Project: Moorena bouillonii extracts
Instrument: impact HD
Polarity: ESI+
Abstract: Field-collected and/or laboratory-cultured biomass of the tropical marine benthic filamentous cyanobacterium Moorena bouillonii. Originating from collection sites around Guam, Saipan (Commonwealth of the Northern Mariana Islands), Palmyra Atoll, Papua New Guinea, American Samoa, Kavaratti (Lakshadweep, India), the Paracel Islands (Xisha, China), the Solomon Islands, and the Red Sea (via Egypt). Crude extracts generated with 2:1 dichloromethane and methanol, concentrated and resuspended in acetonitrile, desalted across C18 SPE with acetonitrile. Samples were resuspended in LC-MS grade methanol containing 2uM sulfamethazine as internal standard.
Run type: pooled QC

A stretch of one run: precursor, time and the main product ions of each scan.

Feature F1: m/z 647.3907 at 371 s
647.3925, 100
184.8677, 4

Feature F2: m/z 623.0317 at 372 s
623.0320, 100
540.0042, 89
477.9857, 38
558.0156, 30
393.9639, 21
475.9912, 20
455.9838, 17
413.9715, 14
415.9661, 13
331.9450, 11
541.0076, 9
351.9524, 8
289.9318, 7
457.9790, 6
353.9467, 5
291.9267, 4
333.9409, 4
119.0584, 4
287.9360, 4
290.9146, 4
125.9657, 4
329.9474, 4

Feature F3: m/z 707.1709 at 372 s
707.1719, 100
357.0589, 9
360.0204, 9
647.3829, 9
356.0619, 8
355.0629, 7
648.3975, 5
223.0441, 4
224.0451, 4
361.0227, 4
225.0268, 4
358.0585, 4
343.0029, 3
225.0497, 3
300.0542, 3
432.0838, 3

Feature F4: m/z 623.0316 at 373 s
623.0316, 100
540.0040, 91
477.9859, 35
558.0145, 31
475.9894, 22
393.9637, 21
455.9831, 16
413.9717, 14
415.9679, 12
331.9448, 9
541.0057, 9
351.9512, 9
289.9312, 6
457.9768, 5
353.9471, 5
478.9893, 4
290.9162, 4
395.9592, 4
329.9491, 4
287.9364, 4

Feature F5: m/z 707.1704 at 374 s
707.1701, 100
357.0607, 15
299.0547, 8
355.0625, 8
356.0630, 6
301.0457, 6
223.0449, 5
358.0590, 5
284.9983, 4
361.0188, 4
373.0902, 3
359.0209, 3
705.5065, 3
704.6514, 3
286.9966, 3
360.0148, 3
431.0817, 2
300.0523, 2
372.0918, 2
343.0127, 2
648.3923, 2
371.0938, 2

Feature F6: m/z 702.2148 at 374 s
355.0620, 100
359.0213, 37
299.0512, 37
223.0474, 34
284.9972, 26
356.0624, 24
225.0280, 16
430.0810, 16
297.0726, 15
357.0588, 15
300.0494, 14
281.0386, 14
371.0940, 13
429.0836, 11
341.0082, 10
360.0233, 10
372.0953, 8
698.6744, 7
699.6824, 7
224.0487, 6
167.0320, 6
361.0168, 6

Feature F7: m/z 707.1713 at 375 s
707.1707, 100
357.0607, 11
356.0646, 10
355.0620, 9
299.0513, 7
223.0466, 7
361.0193, 7
358.0629, 5
301.0498, 5
359.0205, 5
225.0278, 4
286.9996, 4
431.0793, 4
373.0887, 3
360.0169, 3
285.9984, 3
359.0567, 3
647.3959, 2
197.0594, 2
300.0522, 2
284.9995, 2
372.0949, 2

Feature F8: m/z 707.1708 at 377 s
707.1707, 100
357.0604, 15
355.0621, 10
356.0636, 7
299.0508, 6
359.0210, 5
361.0161, 5
225.0245, 5
223.0459, 4
284.9971, 4
167.0335, 4
301.0508, 4
372.0960, 3
373.0930, 3
374.0890, 3
358.0640, 3
371.0963, 3
360.0201, 2
123.0126, 2
287.0007, 2
224.0506, 2
267.9850, 2

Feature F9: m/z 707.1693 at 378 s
707.1688, 100
357.0606, 13
301.0472, 9
225.0437, 8
361.0206, 7
300.0566, 7
358.0612, 7
286.9932, 6
359.0214, 6
355.0605, 6
223.0459, 4
184.8692, 4
73.0138, 4
224.0513, 4
356.0635, 4
285.9948, 4
705.6566, 4
311.2809, 4
149.0234, 4
285.0017, 3
360.0217, 3
447.1123, 3

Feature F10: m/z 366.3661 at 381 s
284.2830, 100
366.3663, 18
285.2866, 17
184.8680, 4
69.0338, 4
177.0669, 3
165.0260, 3

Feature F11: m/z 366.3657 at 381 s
284.2825, 100
366.3681, 22
285.2885, 14
123.0172, 4
88.0461, 4
364.3462, 4
309.1572, 3
102.0622, 3
193.0657, 3
111.0526, 3
121.0368, 3
159.0991, 3

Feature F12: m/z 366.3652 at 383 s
284.2828, 100
285.2886, 22
366.3672, 20
97.0718, 5
364.3440, 5
95.0565, 3
166.0995, 3
195.0798, 3
184.8690, 3

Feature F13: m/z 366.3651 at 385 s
284.2839, 100
366.3658, 19
285.2882, 16
102.0616, 6
184.8692, 6
123.0161, 3
105.0403, 3
172.1511, 3

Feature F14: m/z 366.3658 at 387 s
284.2822, 100
366.3662, 32
285.2851, 23
123.0534, 4
173.1112, 4
200.1822, 4

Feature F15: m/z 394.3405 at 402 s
394.3404, 100
134.0729, 10
322.2470, 10
323.2511, 8
237.0927, 4
149.0012, 3
335.1689, 3
392.2412, 3

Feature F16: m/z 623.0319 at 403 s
623.0316, 100
540.0045, 91
477.9863, 34
558.0142, 28
393.9646, 20
475.9906, 19
455.9824, 14
415.9665, 12
413.9706, 11
541.0051, 11
331.9448, 10
351.9524, 7
457.9780, 6
289.9316, 6
269.9238, 5
290.9161, 4
287.9363, 4
353.9464, 4
373.9565, 4
329.9482, 4
291.9283, 4
478.9821, 4

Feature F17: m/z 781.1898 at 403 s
781.1902, 100
223.0456, 17
357.0604, 15
355.0599, 12
356.0652, 10
300.0513, 9
301.0509, 8
285.0004, 8
299.0495, 7
431.0805, 7
360.0228, 7
359.0276, 7
361.0229, 5
373.0955, 5
371.0936, 4
167.0334, 4
374.0867, 4
286.9980, 3
225.0451, 3
297.0761, 3
777.7020, 3
286.0015, 3

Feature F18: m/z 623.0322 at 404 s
623.0315, 100
540.0045, 88
477.9848, 35
558.0156, 29
393.9641, 23
475.9902, 20
455.9830, 19
413.9714, 12
331.9443, 12
415.9663, 12
541.0074, 10
351.9522, 7
289.9315, 6
457.9796, 6
395.9593, 4
373.9563, 4
287.9354, 4
353.9469, 4
269.9237, 4
559.0162, 4
291.9280, 4
478.9802, 4

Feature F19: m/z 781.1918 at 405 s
781.1909, 100
355.0612, 22
357.0600, 21
356.0605, 21
299.0521, 10
361.0177, 8
223.0466, 8
300.0517, 8
301.0516, 8
359.0223, 8
373.0926, 7
284.9951, 7
360.0233, 6
281.0401, 6
225.0258, 5
358.0593, 5
371.0910, 5
224.0469, 4
431.0779, 4
372.0967, 4
285.9957, 4
343.0061, 3

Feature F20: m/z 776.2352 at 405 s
355.0615, 100
299.0508, 49
359.0204, 39
223.0485, 33
356.0626, 31
371.0944, 31
429.0821, 27
357.0596, 26
284.9983, 17
360.0209, 15
341.0070, 14
297.0718, 14
281.0393, 13
300.0513, 12
373.0874, 11
430.0856, 11
225.0281, 11
372.0939, 10
167.0334, 10
774.7216, 9
285.9996, 8
431.0785, 8

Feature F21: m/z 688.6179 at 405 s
688.6169, 100
685.4324, 14
686.4327, 11
190.8831, 8
191.8841, 6
686.7062, 4
599.5726, 4
406.3203, 4
168.0375, 4
355.1252, 4
123.0145, 3
685.4973, 3
263.1107, 3
618.5398, 3
600.5292, 3
330.3087, 3
132.9635, 3

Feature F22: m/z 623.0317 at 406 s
623.0317, 100
540.0040, 95
477.9856, 36
558.0154, 30
475.9900, 23
393.9638, 21
455.9834, 20
413.9715, 14
415.9662, 12
541.0073, 12
331.9446, 12
351.9512, 8
289.9322, 7
457.9790, 7
291.9278, 5
287.9366, 4
333.9410, 4
353.9472, 4
478.9809, 4
395.9587, 4
269.9232, 4
373.9561, 4

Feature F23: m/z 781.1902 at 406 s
781.1899, 100
355.0607, 17
357.0597, 13
356.0630, 12
284.9982, 9
223.0493, 9
299.0496, 8
361.0123, 7
371.0899, 6
300.0512, 6
359.0219, 6
360.0221, 5
372.0991, 5
301.0472, 5
429.0799, 4
281.0393, 4
285.9954, 4
167.0343, 4
224.0499, 4
149.0228, 4
373.0860, 3
358.0656, 3

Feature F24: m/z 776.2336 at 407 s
355.0610, 100
299.0507, 45
356.0622, 39
359.0211, 38
371.0941, 33
223.0481, 26
429.0840, 18
357.0625, 15
284.9980, 14
360.0192, 14
372.0936, 14
300.0499, 11
281.0399, 11
341.0091, 11
415.0305, 11
301.0482, 10
297.0724, 9
430.0837, 9
225.0288, 9
149.0219, 8
431.0809, 7
445.1147, 7

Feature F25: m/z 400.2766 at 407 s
400.2739, 100
97.0342, 9
123.0529, 5

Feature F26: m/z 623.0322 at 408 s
623.0320, 100
540.0045, 96
477.9859, 37
558.0157, 30
475.9900, 24
393.9637, 20
455.9830, 19
413.9720, 13
331.9444, 12
415.9664, 12
541.0071, 11
351.9527, 9
457.9789, 7
289.9317, 7
290.9160, 4
287.9357, 4
373.9565, 4
353.9481, 4
395.9583, 4
478.9832, 4

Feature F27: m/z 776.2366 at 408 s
355.0615, 100
359.0196, 48
299.0519, 43
356.0642, 41
371.0920, 32
223.0466, 23
284.9973, 22
357.0630, 21
429.0833, 21
300.0531, 18
360.0209, 15
372.0961, 15
281.0403, 13
225.0292, 13
167.0336, 12
430.0831, 11
445.1151, 11
431.0808, 10
297.0718, 10
361.0201, 9
341.0089, 9
373.0862, 8

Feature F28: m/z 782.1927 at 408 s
782.1921, 100
355.0637, 12
357.0596, 11
358.0598, 10
356.0596, 9
361.0195, 8
281.0356, 7
285.9974, 6
299.0519, 5
300.0510, 5
190.8842, 4
301.0478, 4
360.0195, 4
431.0788, 3
284.8024, 3
373.0940, 3
343.0053, 3
303.0492, 3
362.0135, 3
225.0432, 3
223.0465, 3
286.9953, 3

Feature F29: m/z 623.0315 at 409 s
623.0320, 100
540.0045, 86
477.9850, 32
558.0146, 28
475.9908, 21
393.9637, 20
455.9836, 16
413.9704, 13
415.9668, 13
331.9439, 11
541.0066, 9
351.9526, 8
289.9309, 6
457.9792, 5
353.9467, 5
287.9339, 4
373.9561, 4
329.9486, 4
478.9856, 4
125.9667, 4
290.9148, 4
395.9619, 3

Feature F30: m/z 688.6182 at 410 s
688.6194, 100
190.8832, 13
685.4347, 11
686.4382, 10
685.5689, 5
686.5817, 5
330.3110, 4
613.5190, 3
618.5416, 3
181.0664, 3
601.5017, 3
221.0939, 3
